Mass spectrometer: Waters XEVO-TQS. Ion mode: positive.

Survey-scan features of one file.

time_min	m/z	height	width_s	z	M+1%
8.77	280.971	8.1e6	79	-	-
8.77	281.099	7.7e6	88	-	-
8.79	281.291	8.0e6	48	-	-
8.79	298.196	6.2e6	75	-	-
8.84	609.623	1.5e7	64	-	-
8.84	281.419	7.1e6	75	-	-
8.84	299.156	6.8e6	76	-	-
8.84	296.531	6.1e6	61	-	-
8.87	279.434	6.1e6	79	-	-
8.89	177.105	6.6e6	74	-	-
8.92	645.668	6.8e6	38	-	-
8.96	609.303	2.1e7	61	-	-
8.96	609.239	2.1e7	47	-	-
8.96	609.431	1.9e7	58	-	-
8.96	609.751	1.1e7	55	-	-
8.96	281.227	1.0e7	64	-	-
8.96	610.519	7.9e6	54	-	-
8.97	604.245	1.3e8	62	-	-
8.97	604.437	1.2e8	63	-	-
8.97	605.334	5.3e7	61	-	-
8.97	605.205	5.2e7	54	-	-
8.97	605.654	3.8e7	58	-	-
8.97	608.983	2.0e7	48	-	-
8.97	605.910	2.0e7	59	-	-
8.97	609.047	1.9e7	48	-	-
8.97	606.102	1.6e7	48	-	-
8.97	608.919	1.6e7	62	-	-
8.97	608.855	1.5e7	59	-	-
8.97	606.486	1.4e7	44	-	-
8.97	609.943	1.1e7	53	-	-
8.97	606.422	1.1e7	65	-	-
8.97	606.614	1.1e7	49	-	-
8.97	645.219	1.0e7	37	-	-
8.97	610.327	9.2e6	56	-	-
8.97	610.391	8.4e6	47	-	-
8.97	610.071	8.1e6	60	-	-
8.97	644.963	8.1e6	53	-	-
8.97	173.134	6.3e6	142	-	-
8.99	605.526	5.0e7	59	-	-
8.99	605.782	2.7e7	56	-	-
8.99	609.559	1.9e7	44	-	-
8.99	606.550	1.2e7	43	-	-
8.99	609.815	1.2e7	39	-	-
8.99	610.647	9.1e6	39	-	-
9.01	608.791	1.0e7	48	-	-
9.01	645.091	9.3e6	28	-	-
9.02	645.412	1.0e7	33	-	-
9.02	645.540	9.0e6	37	-	-
9.02	645.283	8.7e6	30	-	-
9.02	645.476	8.6e6	35	-	-
9.02	645.027	8.6e6	41	-	-
9.02	645.604	7.8e6	52	-	-
9.02	644.899	7.6e6	32	-	-
9.02	645.860	6.4e6	21	-	-
9.02	646.308	6.2e6	15	-	-
9.04	605.590	4.3e7	59	-	-
9.04	605.718	3.3e7	55	-	-
9.04	605.846	2.3e7	59	-	-
9.04	609.367	2.1e7	62	-	-
9.04	605.974	1.9e7	50	-	-
9.04	610.711	6.5e6	58	-	-
9.04	58.499	6.1e6	44	-	-
9.06	604.373	1.3e8	66	-	-
9.06	604.309	1.3e8	65	-	-
9.06	604.117	1.3e8	61	-	-
9.06	604.181	1.2e8	61	-	-
9.06	604.693	8.6e7	64	-	-
9.06	604.757	7.7e7	57	-	-
9.06	604.821	7.3e7	58	-	-
9.06	604.885	6.4e7	67	-	-
9.06	605.013	6.2e7	56	-	-
9.06	605.141	5.8e7	62	-	-
9.06	605.269	5.5e7	52	-	-
9.06	605.398	5.4e7	54	-	-
9.06	609.111	2.0e7	62	-	-
9.06	609.495	1.9e7	52	-	-
9.06	606.358	1.4e7	46	-	-
9.06	220.394	1.3e7	38	-	-
9.06	610.199	8.8e6	41	-	-
9.06	610.455	7.6e6	70	-	-
9.07	610.583	7.7e6	53	-	-
9.09	218.857	8.7e7	36	-	-
9.09	218.793	8.0e7	34	-	-
9.09	605.462	5.2e7	55	-	-
9.09	219.626	2.7e7	39	-	-
9.09	606.038	1.8e7	59	-	-
9.11	603.925	9.8e7	62	-	-
9.11	604.949	6.6e7	55	-	-
9.11	605.077	6.2e7	61	-	-
9.11	218.665	5.0e7	37	-	-
9.11	219.690	2.1e7	35	-	-
9.11	603.733	1.8e7	51	-	-
9.11	606.230	1.6e7	50	-	-
9.11	606.166	1.5e7	50	-	-
9.11	606.678	9.6e6	49	-	-
9.11	610.135	8.8e6	51	-	-
9.12	219.434	8.7e7	39	-	-
9.12	220.330	1.7e7	34	-	-
9.12	220.138	1.6e7	37	-	-
9.12	220.266	1.6e7	35	-	-
9.12	219.754	1.6e7	35	-	-
9.12	220.202	1.4e7	38	-	-
9.12	219.818	1.3e7	40	-	-
9.12	645.348	1.1e7	43	-	-
9.12	220.522	1.0e7	38	-	-
9.12	645.156	9.1e6	47	-	-
9.12	606.742	7.2e6	62	-	-
9.12	606.806	6.5e6	54	-	-
9.12	645.732	6.1e6	42	-	-
9.14	604.053	1.2e8	62	-	-
9.14	219.498	7.1e7	31	-	-
9.14	603.797	4.6e7	55	-	-
9.14	220.458	1.2e7	38	-	-
9.16	219.241	1.0e8	34	-	-
9.16	219.369	9.4e7	38	-	-
9.16	219.946	1.5e7	31	-	-
9.16	220.010	1.5e7	33	-	-
9.16	241.270	7.5e6	38	-	-
9.17	219.177	1.0e8	39	-	-
9.17	219.113	1.0e8	40	-	-
9.17	219.049	1.0e8	37	-	-
9.17	219.305	9.9e7	39	-	-
9.17	218.921	9.0e7	37	-	-
9.17	218.729	6.6e7	36	-	-
9.17	219.882	1.5e7	32	-	-
9.19	604.501	1.2e8	63	-	-
9.19	604.565	1.1e8	62	-	-
9.19	603.989	1.1e8	62	-	-
9.19	218.985	9.4e7	37	-	-
9.19	603.861	7.6e7	65	-	-
9.19	219.562	4.9e7	34	-	-
9.19	610.007	9.5e6	59	-	-
9.19	220.586	7.2e6	33	-	-
9.21	604.629	9.8e7	61	-	-
9.22	609.175	2.0e7	57	-	-
9.22	606.294	1.3e7	55	-	-
9.22	609.687	1.3e7	45	-	-
9.22	609.879	1.1e7	47	-	-
9.24	218.601	2.0e7	32	-	-
9.24	610.263	1.1e7	43	-	-
9.24	241.206	6.1e6	32	-	-
9.26	220.074	1.6e7	34	-	-
9.26	240.950	6.8e6	35	-	-
9.51	226.285	9.5e6	16	-	-
9.51	226.221	9.2e6	17	-	-
9.51	226.029	8.8e6	16	-	-
9.51	225.965	8.8e6	20	-	-
9.51	225.837	8.1e6	17	-	-
9.51	225.901	7.8e6	24	-	-
9.51	225.773	7.2e6	24	-	-
9.51	327.202	7.2e6	35	-	-
9.52	226.157	8.6e6	16	-	-
9.52	226.093	8.6e6	17	-	-
9.54	226.349	9.8e6	18	-	-
9.56	226.413	7.5e6	17	-	-
9.59	329.123	7.6e6	27	-	-
9.64	327.266	6.5e6	53	-	-
9.64	326.626	6.0e6	29	-	-
9.66	327.010	8.5e6	28	-	-
9.69	326.754	6.8e6	30	-	-
